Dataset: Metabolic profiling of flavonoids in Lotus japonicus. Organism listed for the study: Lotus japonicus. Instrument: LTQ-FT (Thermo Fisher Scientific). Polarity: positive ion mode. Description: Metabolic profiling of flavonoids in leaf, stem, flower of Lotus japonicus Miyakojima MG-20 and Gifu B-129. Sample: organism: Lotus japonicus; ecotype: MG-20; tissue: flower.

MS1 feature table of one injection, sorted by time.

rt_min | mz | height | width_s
37.46 | 465.0660 | 9.4e3 | 25
37.46 | 233.5521 | 8.1e3 | 22
37.53 | 235.1805 | 4.2e4 | 52
37.53 | 929.1989 | 3.4e4 | 24
37.53 | 465.1203 | 3.0e4 | 35
37.53 | 465.0796 | 2.7e4 | 28
37.53 | 627.1411 | 8.5e3 | 13
37.53 | 952.1327 | 8.3e3 | 16
37.53 | 491.5594 | 8.1e3 | 29
37.53 | 367.2295 | 7.9e3 | 174
37.57 | 271.1880 | 3.8e4 | 13
37.57 | 354.1760 | 3.5e4 | 13
37.57 | 1074.3800 | 2.5e4 | 24
37.57 | 359.1313 | 2.1e4 | 19
37.57 | 1413.2704 | 1.7e4 | 34
37.57 | 304.0532 | 1.6e4 | 17
37.57 | 317.0586 | 1.2e4 | 37
37.57 | 950.1812 | 1.2e4 | 13
37.57 | 317.0602 | 1.2e4 | 34
37.57 | 465.1284 | 1.0e4 | 29
37.60 | 1412.7695 | 3.6e4 | 34
37.60 | 949.6770 | 3.3e4 | 34
37.60 | 475.5851 | 2.1e4 | 37
37.60 | 1417.2515 | 1.8e4 | 34
37.60 | 1094.4702 | 1.6e4 | 33
37.60 | 381.0356 | 1.3e4 | 36
37.60 | 317.0644 | 1.0e4 | 22
37.60 | 716.1065 | 9.1e3 | 19
37.60 | 468.1153 | 7.6e3 | 22
37.64 | 1181.7257 | 1.9e4 | 35
37.64 | 466.0829 | 6.9e3 | 25
37.72 | 377.0416 | 3.1e4 | 254
37.72 | 250.2093 | 1.2e4 | 20
37.72 | 317.0636 | 1.1e4 | 31
37.72 | 207.1591 | 1.0e4 | 49
37.72 | 465.0722 | 1.0e4 | 16
37.72 | 551.3434 | 9.1e3 | 49
37.72 | 232.5455 | 8.2e3 | 31
37.72 | 465.0498 | 7.0e3 | 20
37.75 | 232.5557 | 1.7e4 | 31
